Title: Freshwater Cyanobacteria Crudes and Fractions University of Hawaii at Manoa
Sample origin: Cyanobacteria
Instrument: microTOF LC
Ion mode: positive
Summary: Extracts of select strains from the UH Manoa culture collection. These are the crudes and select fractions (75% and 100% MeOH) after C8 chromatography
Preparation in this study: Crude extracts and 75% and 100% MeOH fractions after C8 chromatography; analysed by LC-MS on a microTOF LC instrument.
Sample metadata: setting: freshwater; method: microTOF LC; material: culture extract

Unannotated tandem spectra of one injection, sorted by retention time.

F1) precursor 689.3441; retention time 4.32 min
MAJOR, above 25% of base peak at m/z 689.3441.
MINOR, below 25% at m/z 272.1382, 273.1316, 353.1644, 353.6552, 365.2364, 527.2896, 528.2884, 529.2899, 660.0157.

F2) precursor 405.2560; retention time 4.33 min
MAJOR, above 25% of base peak at m/z 238.0834, 253.1166, 254.8436, 291.9226, 293.8536, 323.2264, 361.0614, 383.2012, 387.2443, 405.2544.

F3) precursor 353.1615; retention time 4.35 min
MAJOR, above 25% of base peak at m/z 272.1341.
MINOR, below 25% at m/z 219.0570, 223.2039, 273.1360, 289.1583, 293.0627, 307.1608, 325.1743, 326.1815, 343.1840.

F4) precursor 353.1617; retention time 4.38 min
MAJOR, above 25% of base peak at m/z 272.1347.
MINOR, below 25% at m/z 235.1124, 263.1280, 273.1357, 307.1614, 325.1763, 326.1770, 343.1818, 344.1902.

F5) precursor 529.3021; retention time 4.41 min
MAJOR, above 25% of base peak at m/z 529.3033.
MINOR, below 25% at m/z 300.1814, 323.1004, 328.8434, 367.2498, 401.1687, 410.8482, 506.8290, 507.8186, 527.2844.

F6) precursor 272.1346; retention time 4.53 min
MAJOR, above 25% of base peak at m/z 176.8958, 195.0680, 209.0867, 221.0904, 223.1045, 227.0322, 235.1156, 236.1007, 241.1072, 255.1340.

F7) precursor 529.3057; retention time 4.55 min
MAJOR, above 25% of base peak at m/z 529.3058.
MINOR, below 25% at m/z 264.1360, 273.1457, 293.0596, 367.2531, 508.2841, 508.7879, 511.2891, 517.2872, 527.2871.

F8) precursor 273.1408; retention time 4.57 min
MAJOR, above 25% of base peak at m/z 209.0947, 217.0529, 221.0915, 227.0312, 229.0739, 233.0357, 234.9548, 241.1131, 252.9746, 253.1090.

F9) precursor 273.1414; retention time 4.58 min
MAJOR, above 25% of base peak at m/z 227.0286, 234.9570.
MINOR, below 25% at m/z 198.9475, 201.0335, 205.0517, 209.0843, 233.0380, 245.0383, 264.1329, 269.9216.

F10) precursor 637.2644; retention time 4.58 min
MAJOR, above 25% of base peak at m/z 264.9728, 619.2529, 620.2563, 637.2607.
MINOR, below 25% at m/z 246.9647, 300.9919, 319.2025, 337.2128, 393.2409, 621.2531.

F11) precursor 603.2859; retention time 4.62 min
MAJOR, above 25% of base peak at m/z 377.2718, 378.2827, 603.2938.
MINOR, below 25% at m/z 273.1422, 282.9849, 325.1762, 360.0880, 379.2917, 524.1027, 601.3401.

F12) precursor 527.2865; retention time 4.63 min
MAJOR, above 25% of base peak at m/z 527.2875.
MINOR, below 25% at m/z 259.0815, 281.9350, 337.1956, 365.2332, 381.7971, 400.1225, 406.4977, 452.7854, 506.3064.

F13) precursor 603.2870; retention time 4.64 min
MAJOR, above 25% of base peak at m/z 224.9805, 322.6766, 323.1577, 367.1759, 377.2763, 378.2747, 469.8933, 473.5345, 499.1885, 603.2798.

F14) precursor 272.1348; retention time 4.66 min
MAJOR, above 25% of base peak at m/z 223.2065, 263.1295, 265.1110, 272.1328.
MINOR, below 25% at m/z 179.0473, 183.1390, 203.0359, 210.0624, 229.1039, 253.1524.

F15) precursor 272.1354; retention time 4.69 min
MAJOR, above 25% of base peak at m/z 201.0461, 219.0308, 219.1137, 223.2084, 235.1183, 253.1571, 263.1219, 272.1365.
MINOR, below 25% at m/z 227.0638, 248.1213.

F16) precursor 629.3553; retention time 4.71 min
MAJOR, above 25% of base peak at m/z 272.1331, 283.1546, 543.2562.
MINOR, below 25% at m/z 177.0908, 284.1619, 325.1736, 354.6583, 369.7862, 400.2245, 544.2527.

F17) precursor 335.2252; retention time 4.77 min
MAJOR, above 25% of base peak at m/z 258.9136, 276.9204, 294.9185, 297.8996, 312.9418, 335.2265.
MINOR, below 25% at m/z 231.0833, 247.8704, 279.2294, 309.9119.

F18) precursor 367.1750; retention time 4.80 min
MAJOR, above 25% of base peak at m/z 205.1213, 265.1318, 286.1497, 335.1873, 353.2037.
MINOR, below 25% at m/z 258.8483, 273.1316, 293.9192, 307.1808, 342.9557.

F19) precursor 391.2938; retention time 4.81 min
MAJOR, above 25% of base peak at m/z 368.8784, 391.2973.
MINOR, below 25% at m/z 224.0731, 255.8724, 256.8810, 268.8398, 290.9758, 313.9536, 333.1749, 367.8764.

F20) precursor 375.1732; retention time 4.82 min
MAJOR, above 25% of base peak at m/z 319.2010, 336.8842, 337.2062, 338.2066, 355.2216, 371.2166.
MINOR, below 25% at m/z 241.1126, 277.1496, 335.1973, 356.9549.

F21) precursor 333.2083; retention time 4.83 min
MAJOR, above 25% of base peak at m/z 221.9408, 245.8740, 254.8868, 258.9027, 263.8856, 276.9114, 299.9100, 301.9069, 333.2061.
MINOR, below 25% at m/z 246.0972.

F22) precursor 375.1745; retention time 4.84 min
MAJOR, above 25% of base peak at m/z 319.1934, 335.1950, 337.2058, 353.2019, 371.2139.
MINOR, below 25% at m/z 227.1082, 231.1027, 291.8738, 336.1897, 354.2066.

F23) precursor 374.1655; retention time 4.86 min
MAJOR, above 25% of base peak at m/z 335.1930, 353.2069, 371.2137.
MINOR, below 25% at m/z 229.9296, 293.1396, 316.9962, 319.2011, 336.1961, 336.8834, 354.2103.

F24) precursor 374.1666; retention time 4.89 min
MAJOR, above 25% of base peak at m/z 293.1393, 335.1920, 353.2043, 354.8877, 371.2164.
MINOR, below 25% at m/z 214.0726, 318.8634, 336.2064, 337.9702, 354.2140.

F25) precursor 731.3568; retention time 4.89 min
MAJOR, above 25% of base peak at m/z 393.2683, 569.3061, 570.3057, 731.3583.
MINOR, below 25% at m/z 254.1114, 356.1244, 402.2036, 545.2536, 561.2818, 603.0176.

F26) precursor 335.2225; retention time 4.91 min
MAJOR, above 25% of base peak at m/z 258.9006, 276.9089, 291.9087, 294.9204, 299.9201, 335.2213.
MINOR, below 25% at m/z 236.8615, 248.8951, 270.9173, 308.9308.

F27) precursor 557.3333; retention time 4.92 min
MAJOR, above 25% of base peak at m/z 557.3332.
MINOR, below 25% at m/z 318.0557, 321.1326, 335.9092, 389.6594, 408.4922, 416.1550, 437.7755, 470.0453, 555.2977.

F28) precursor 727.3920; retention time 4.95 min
MAJOR, above 25% of base peak at m/z 727.3890.
MINOR, below 25% at m/z 177.0920, 207.1029, 283.1458, 337.1653, 369.1911, 381.1860, 413.2122, 569.2962, 695.3738.

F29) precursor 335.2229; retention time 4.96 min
MAJOR, above 25% of base peak at m/z 258.9014, 260.9138, 276.9134, 291.9008, 294.9280, 295.9201, 312.9411, 317.9349, 333.2039, 335.2252.

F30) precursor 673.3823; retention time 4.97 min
MAJOR, above 25% of base peak at m/z 177.0892, 207.1052, 283.1543, 284.1587.
MINOR, below 25% at m/z 178.1017, 361.1826, 554.6115, 562.2639, 670.3616, 671.3743.
